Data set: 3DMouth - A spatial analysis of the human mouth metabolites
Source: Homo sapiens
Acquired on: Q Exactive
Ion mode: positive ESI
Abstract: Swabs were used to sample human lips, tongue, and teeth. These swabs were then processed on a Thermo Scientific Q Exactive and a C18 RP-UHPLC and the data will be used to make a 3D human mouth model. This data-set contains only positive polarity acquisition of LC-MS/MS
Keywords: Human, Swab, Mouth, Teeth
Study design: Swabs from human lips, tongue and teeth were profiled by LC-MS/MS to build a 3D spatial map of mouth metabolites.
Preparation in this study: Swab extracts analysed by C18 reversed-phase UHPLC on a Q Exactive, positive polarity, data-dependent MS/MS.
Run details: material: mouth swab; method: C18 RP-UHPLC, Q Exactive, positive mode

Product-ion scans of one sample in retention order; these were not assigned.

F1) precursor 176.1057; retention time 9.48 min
# dominant
134.0713, 135.0807, 176.1078
# major
82.0531, 94.0530, 95.0608, 135.0683, 136.0882
# minor
93.0452, 108.0685, 122.0714, 136.0757, 137.0838, 161.0821

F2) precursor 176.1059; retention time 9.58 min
# dominant
134.0712, 135.0791, 176.1057
# major
82.0531, 94.0530, 95.0608
# minor
93.0452, 108.0685, 120.0558, 122.0714, 136.0740, 136.0857, 153.0895, 161.0820

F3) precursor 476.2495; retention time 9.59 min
# dominant
155.0701, 200.2371, 433.2068
# major
173.0833, 201.2438, 217.1102, 434.2178
# minor
83.0504, 111.0454, 156.0757, 345.1599, 389.1858, 393.2661, 411.6958

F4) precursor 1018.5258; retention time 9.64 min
# dominant
103.0757
# major
147.1014, 239.0947
# minor
87.0445, 89.0602, 91.0579, 95.0163, 104.0790, 117.0911, 133.0860, 147.0472, 167.0555, 191.0735, 299.0613

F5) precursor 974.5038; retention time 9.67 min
# dominant
103.0757
# major
147.1015, 239.0947
# minor
87.0445, 89.0602, 91.0579, 95.0163, 104.0789, 117.0912, 133.0858, 147.0471, 167.0553, 191.0733, 299.0612

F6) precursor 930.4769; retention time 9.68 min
# dominant
103.0757
# major
147.1014, 239.0947
# minor
89.0602, 91.0578, 95.0163, 104.0789, 147.0471, 167.0553, 191.0732, 225.0426, 299.0614
# trace
133.0860, 237.0788

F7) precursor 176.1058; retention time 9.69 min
# dominant
134.0713, 135.0792, 176.1057
# major
82.0531, 94.0530, 95.0609
# minor
93.0452, 108.0685, 120.0558, 122.0714, 135.0669, 136.0742, 136.0861, 161.0820

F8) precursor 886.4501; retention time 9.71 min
# dominant
103.0757
# major
147.1015
# minor
89.0602, 91.0579, 104.0791, 147.0472, 167.0554, 191.0734, 237.0792, 239.0949, 299.0615
# trace
87.0446, 95.0164, 225.0427

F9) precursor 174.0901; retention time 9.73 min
# dominant
92.0374, 134.0714, 135.0791, 174.0901
# major
82.0531, 94.0530, 95.0608, 128.1434, 133.0635
# minor
93.0453, 107.0608, 108.0684, 132.0557, 148.0869

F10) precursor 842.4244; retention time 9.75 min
# dominant
103.0757
# major
147.1015
# minor
89.0602, 91.0578, 104.0790, 147.0471, 167.0554, 191.0732, 225.0427, 237.0789, 239.0948, 299.0616
# trace
95.0163, 311.0975

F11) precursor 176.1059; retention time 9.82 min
# dominant
134.0712, 135.0791, 176.1057
# major
82.0531, 94.0530, 95.0608
# minor
93.0452, 108.0685, 120.0558, 122.0714, 136.0740, 136.0858, 153.0894, 161.0820

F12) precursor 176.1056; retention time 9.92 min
# dominant
134.0712, 135.0791, 176.1057
# major
82.0531, 94.0530, 95.0608, 136.0862
# minor
93.0452, 108.0685, 122.0714, 135.0669, 136.0742, 149.0820, 161.0819

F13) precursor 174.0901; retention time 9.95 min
# dominant
92.0373, 134.0714, 135.0790, 174.0900
# major
82.0531, 94.0530, 95.0607, 128.1434, 133.0635
# minor
93.0453, 108.0685, 132.0556, 147.0791, 148.0869

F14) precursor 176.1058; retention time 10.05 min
# dominant
134.0713, 135.0791, 176.1057
# major
82.0531, 94.0530, 95.0608
# minor
93.0452, 108.0685, 120.0557, 122.0714, 136.0741, 136.0859, 153.0895, 161.0820

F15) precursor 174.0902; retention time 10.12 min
# dominant
92.0373, 134.0713, 135.0790, 174.0900
# major
82.0531, 94.0530, 128.1434, 133.0635
# minor
83.0609, 93.0453, 95.0607, 108.0684, 132.0556, 148.0869

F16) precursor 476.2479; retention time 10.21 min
# dominant
200.2403
# major
155.0700, 201.2402, 433.2062
# minor
111.0453, 173.0832, 217.1105, 434.2197
# trace
389.1875

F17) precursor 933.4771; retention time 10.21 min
# dominant
103.0757
# major
147.1016, 270.3152
# minor
87.0454, 89.0601, 95.0164, 104.0791, 133.0877, 147.0473, 225.0464, 271.3235, 299.0669
# trace
91.0588, 117.0927

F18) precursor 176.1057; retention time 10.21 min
# dominant
134.0713, 135.0791, 176.1058
# major
82.0531, 94.0530, 95.0608
# minor
93.0452, 108.0685, 120.0558, 122.0714, 136.0741, 136.0858, 153.0896, 161.0821

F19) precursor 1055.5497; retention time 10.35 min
# dominant
103.0757
# major
147.1016
# minor
89.0602, 91.0578, 95.0163, 104.0802, 133.0864, 147.0471, 167.0572, 225.0428, 227.2012, 255.2314, 281.2470, 299.0622

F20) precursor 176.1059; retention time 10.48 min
# dominant
134.0713, 135.0791, 176.1057
# major
82.0531, 94.0530, 95.0609, 136.0862
# minor
93.0452, 108.0685, 120.0558, 122.0714, 136.0743, 153.0895, 161.0820

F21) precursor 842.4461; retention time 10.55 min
# dominant
103.0757
# major
147.1014
# minor
89.0602, 95.0172, 104.0791, 133.0861, 147.0471, 225.0429, 299.0614
# trace
87.0453, 91.0579

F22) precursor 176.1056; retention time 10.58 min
# dominant
134.0712, 135.0791, 176.1056
# major
82.0531, 94.0530, 95.0608, 136.0861
# minor
93.0452, 108.0684, 122.0714, 136.0741, 137.0821, 153.0895, 161.0819

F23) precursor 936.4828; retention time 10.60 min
# dominant
103.0756
# major
147.1014
# minor
87.0452, 89.0602, 95.0171, 104.0801, 133.0874, 225.0459, 299.0660
# trace
147.0479, 167.0566

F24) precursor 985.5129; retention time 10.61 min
# dominant
103.0757
# major
147.1016
# minor
89.0602, 91.0587, 95.0162, 104.0801, 133.0873, 147.0488, 225.0464, 309.2783
# trace
227.0246, 299.0674

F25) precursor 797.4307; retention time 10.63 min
# dominant
103.0757
# minor
87.0453, 89.0602, 91.0578, 95.0164, 133.0860, 147.0472, 147.1013, 167.0572, 225.0424, 299.0660
# trace
104.0800, 285.0137

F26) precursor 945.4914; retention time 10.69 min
# dominant
103.0757
# major
147.1014
# minor
89.0601, 91.0578, 95.0173, 104.0803, 133.0875, 147.0470, 225.0463, 299.0658
# trace
87.0452, 359.0328

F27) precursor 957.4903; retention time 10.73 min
# dominant
103.0757
# minor
89.0602, 95.0163, 104.0801, 133.0876, 147.0490, 147.1019, 225.0460, 285.0125

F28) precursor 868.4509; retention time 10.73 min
# dominant
103.0757
# major
147.1015
# minor
87.0453, 89.0602, 95.0174, 104.0802, 133.0877, 147.0472, 225.0463, 299.0671
# trace
91.0587

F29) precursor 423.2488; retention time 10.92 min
# dominant
174.9922, 189.0054, 359.2092, 377.2192
# major
116.9721, 158.9971, 170.9972, 173.0102, 177.0080, 181.0543, 203.0244, 360.2169, 361.2110, 378.2284

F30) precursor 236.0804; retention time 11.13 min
# dominant
213.9224, 236.0804
# major
155.0702, 163.0298, 169.9330, 183.9118, 201.9223, 203.9380, 214.0854
# minor
84.9601, 111.0453, 173.0810, 219.9337, 231.9327

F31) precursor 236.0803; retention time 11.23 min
# dominant
213.9223
# major
155.0701, 169.9326, 183.9119, 201.9255, 203.9381, 236.0800
# minor
163.0277, 173.0806, 185.9278, 193.1001, 214.0858, 219.9330, 231.9332

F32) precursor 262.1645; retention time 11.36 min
# dominant
155.0702, 253.8802
# major
113.9653, 156.0756, 173.0827, 180.8909, 197.8940, 206.8877, 213.8887, 215.9047, 224.9019, 256.8907
# minor
84.9608, 111.0453

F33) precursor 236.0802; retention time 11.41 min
# dominant
213.9224
# major
155.0703, 169.9329, 183.9122, 201.9225, 203.9383, 231.9332, 236.0804
# minor
163.0277, 173.0834, 185.9301, 214.0859, 214.9266, 219.9334

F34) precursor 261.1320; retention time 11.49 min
# dominant
155.0701
# major
111.0456, 114.0918, 149.0236, 173.0808, 237.9082, 261.1320
# minor
83.0505, 84.9611, 129.0563, 206.8897, 224.9007, 255.9226, 256.8906

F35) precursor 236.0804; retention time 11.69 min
# dominant
213.9224
# major
155.0703, 169.9327, 183.9123, 201.9224, 203.9381, 231.9330, 236.0802
# minor
111.0454, 163.0278, 173.0833, 214.0860, 214.9263, 219.9329

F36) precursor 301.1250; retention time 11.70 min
# dominant
301.1260
# major
251.8851, 277.8682
# minor
149.8214, 206.8911, 213.9081, 224.9006, 226.8962, 254.8518, 254.8914, 256.8524, 267.9009

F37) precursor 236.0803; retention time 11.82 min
# dominant
213.9224
# major
155.0700, 169.9327, 183.9121, 201.9225, 203.9383, 231.9331, 236.0804
# minor
111.0457, 163.0278, 173.0812, 214.0858, 214.9263, 219.9366

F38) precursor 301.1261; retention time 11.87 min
# dominant
301.1254
# major
251.8894
# minor
89.0850, 91.9814, 224.9004, 236.8820, 254.8517, 254.8902, 277.8692, 278.8777
# trace
89.0611

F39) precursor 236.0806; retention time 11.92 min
# dominant
213.9225
# major
155.0702, 169.9326, 183.9121, 201.9226, 203.9384, 231.9330, 236.0802
# minor
111.0456, 163.0280, 173.0829, 185.9306, 214.9263, 219.9328

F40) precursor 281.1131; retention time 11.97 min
# dominant
219.0797
# major
89.0602, 107.0707, 175.0522, 193.1002, 208.8855, 220.0827, 237.0873, 253.8857, 259.8982
# minor
226.8965, 231.9013, 236.8814, 238.0922
